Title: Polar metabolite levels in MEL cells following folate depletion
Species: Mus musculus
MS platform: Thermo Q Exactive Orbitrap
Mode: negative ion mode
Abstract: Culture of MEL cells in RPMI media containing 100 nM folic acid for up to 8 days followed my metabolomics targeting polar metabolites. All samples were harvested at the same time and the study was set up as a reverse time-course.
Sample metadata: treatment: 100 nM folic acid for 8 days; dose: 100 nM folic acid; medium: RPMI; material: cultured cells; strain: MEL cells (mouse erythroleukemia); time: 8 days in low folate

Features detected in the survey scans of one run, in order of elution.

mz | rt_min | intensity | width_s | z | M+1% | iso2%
88.997 | 6.58 | 2.9e4 | 22 | - | - | -
127.004 | 6.60 | 8.2e4 | 23 | - | - | -
280.104 | 6.60 | 7.3e4 | 19 | - | - | -
242.079 | 6.60 | 4.2e4 | 10 | - | - | -
396.116 | 6.60 | 4.0e4 | 15 | - | - | -
242.177 | 6.60 | 3.2e4 | 31 | - | - | -
325.167 | 6.60 | 3.2e4 | 28 | - | - | -
272.039 | 6.63 | 7.5e4 | 53 | - | - | -
192.998 | 6.63 | 4.0e4 | 12 | - | - | -
306.077 | 6.63 | 3.8e4 | 30 | - | - | -
353.202 | 6.63 | 3.2e4 | 13 | - | - | -
154.948 | 6.63 | 3.0e4 | 34 | - | - | -
179.057 | 6.63 | 2.9e4 | 26 | - | - | -
191.029 | 6.65 | 8.0e4 | 16 | - | - | -
422.113 | 6.65 | 7.4e4 | 15 | - | - | -
134.048 | 6.65 | 5.5e4 | 26 | - | - | -
272.944 | 6.65 | 5.2e4 | 42 | - | - | -
270.977 | 6.65 | 2.9e4 | 25 | - | - | -
106.041 | 6.65 | 2.8e4 | 13 | - | - | -
412.111 | 6.68 | 6.0e4 | 17 | - | - | -
221.082 | 6.68 | 3.8e4 | 38 | - | - | -
277.182 | 6.68 | 3.4e4 | 32 | - | - | -
239.130 | 6.68 | 3.1e4 | 34 | - | - | -
325.042 | 6.68 | 2.6e4 | 15 | - | - | -
175.062 | 6.70 | 4.0e4 | 20 | - | - | -
128.981 | 6.70 | 2.6e4 | 23 | - | - | -
285.095 | 6.73 | 1.0e5 | 17 | - | - | -
282.120 | 6.73 | 7.0e4 | 17 | - | - | -
414.127 | 6.73 | 5.8e4 | 15 | - | - | -
156.067 | 6.73 | 4.7e4 | 22 | - | - | -
258.075 | 6.73 | 3.6e4 | 12 | - | - | -
314.031 | 6.73 | 3.1e4 | 18 | - | - | -
351.114 | 6.73 | 2.7e4 | 19 | - | - | -
138.988 | 6.73 | 2.6e4 | 19 | - | - | -
122.025 | 6.75 | 5.4e4 | 133 | - | - | -
249.150 | 6.75 | 3.7e4 | 29 | - | - | -
407.064 | 6.75 | 2.9e4 | 13 | - | - | -
150.042 | 6.77 | 1.6e5 | 7 | - | - | -
100.012 | 6.77 | 8.7e4 | 25 | - | - | -
137.004 | 6.77 | 4.3e4 | 27 | - | - | -
194.906 | 6.77 | 4.3e4 | 16 | - | - | -
173.082 | 6.77 | 3.7e4 | 10 | - | - | -
150.002 | 6.77 | 2.9e4 | 17 | - | - | -
164.072 | 6.77 | 2.7e4 | 20 | - | - | -
87.009 | 6.80 | 3.5e5 | 10 | - | - | -
313.019 | 6.80 | 2.6e4 | 13 | - | - | -
156.002 | 6.82 | 8.0e4 | 99 | - | - | -
117.005 | 6.82 | 6.3e4 | 73 | - | - | -
129.016 | 6.82 | 5.6e4 | 12 | - | - | -
158.971 | 6.82 | 3.0e4 | 24 | - | - | -
114.981 | 6.85 | 6.8e4 | 56 | - | - | -
160.026 | 6.85 | 2.6e4 | 10 | - | - | -
150.043 | 6.87 | 2.4e5 | 10 | - | - | -
128.972 | 6.87 | 3.2e4 | 13 | - | - | -
99.007 | 6.90 | 3.6e5 | 30 | - | - | -
71.014 | 6.90 | 1.9e5 | 7 | - | - | -
234.984 | 6.90 | 7.2e4 | 36 | - | - | -
254.005 | 6.90 | 6.0e4 | 31 | - | - | -
237.078 | 6.90 | 3.1e4 | 20 | - | - | -
279.161 | 6.90 | 2.7e4 | 15 | - | - | -
125.901 | 6.92 | 8.9e4 | 19 | - | - | -
233.043 | 6.92 | 4.0e4 | 13 | - | - | -
459.328 | 6.92 | 4.0e4 | 21 | - | - | -
270.102 | 6.94 | 2.6e5 | 56 | - | - | -
171.030 | 6.94 | 3.6e4 | 38 | - | - | -
199.023 | 6.94 | 3.3e4 | 23 | - | - | -
257.987 | 6.94 | 3.1e4 | 37 | - | - | -
170.083 | 6.94 | 3.0e4 | 21 | - | - | -
136.864 | 6.94 | 2.9e4 | 11 | - | - | -
316.988 | 6.94 | 2.6e4 | 19 | - | - | -
243.063 | 6.97 | 6.4e4 | 19 | - | - | -
273.024 | 6.97 | 3.6e4 | 29 | - | - | -
207.052 | 6.99 | 1.3e5 | 76 | - | - | -
211.023 | 6.99 | 5.8e4 | 63 | - | - | -
213.997 | 6.99 | 3.8e4 | 17 | - | - | -
204.971 | 6.99 | 3.8e4 | 20 | - | - | -
236.106 | 6.99 | 3.7e4 | 32 | - | - | -
274.021 | 6.99 | 3.2e4 | 16 | - | - | -
242.967 | 7.02 | 3.2e4 | 18 | - | - | -
272.027 | 7.06 | 9.3e4 | 36 | - | - | -
120.039 | 7.06 | 5.9e4 | 44 | - | - | -
127.004 | 7.06 | 5.8e4 | 8 | - | - | -
203.024 | 7.06 | 4.1e4 | 17 | - | - | -
212.835 | 7.06 | 2.6e4 | 13 | - | - | -
132.982 | 7.10 | 3.3e5 | 39 | - | - | -
159.015 | 7.10 | 1.2e5 | 38 | - | - | -
221.025 | 7.10 | 4.6e4 | 27 | - | - | -
238.128 | 7.10 | 2.8e4 | 24 | - | - | -
122.086 | 7.13 | 4.6e5 | 9 | - | - | -
217.004 | 7.13 | 4.6e5 | 23 | 1 | 8 | -
292.032 | 7.13 | 4.3e5 | 73 | 1 | 10 | -
256.020 | 7.13 | 3.7e5 | 56 | - | - | -
217.084 | 7.13 | 1.3e5 | 12 | - | - | -
156.991 | 7.13 | 1.2e5 | 31 | - | - | -
240.970 | 7.13 | 5.9e4 | 20 | - | - | -
201.114 | 7.13 | 4.9e4 | 12 | - | - | -
155.010 | 7.13 | 4.5e4 | 18 | - | - | -
233.079 | 7.13 | 3.7e4 | 21 | - | - | -
227.093 | 7.13 | 3.6e4 | 33 | - | - | -
100.004 | 7.17 | 4.5e5 | 37 | - | - | -
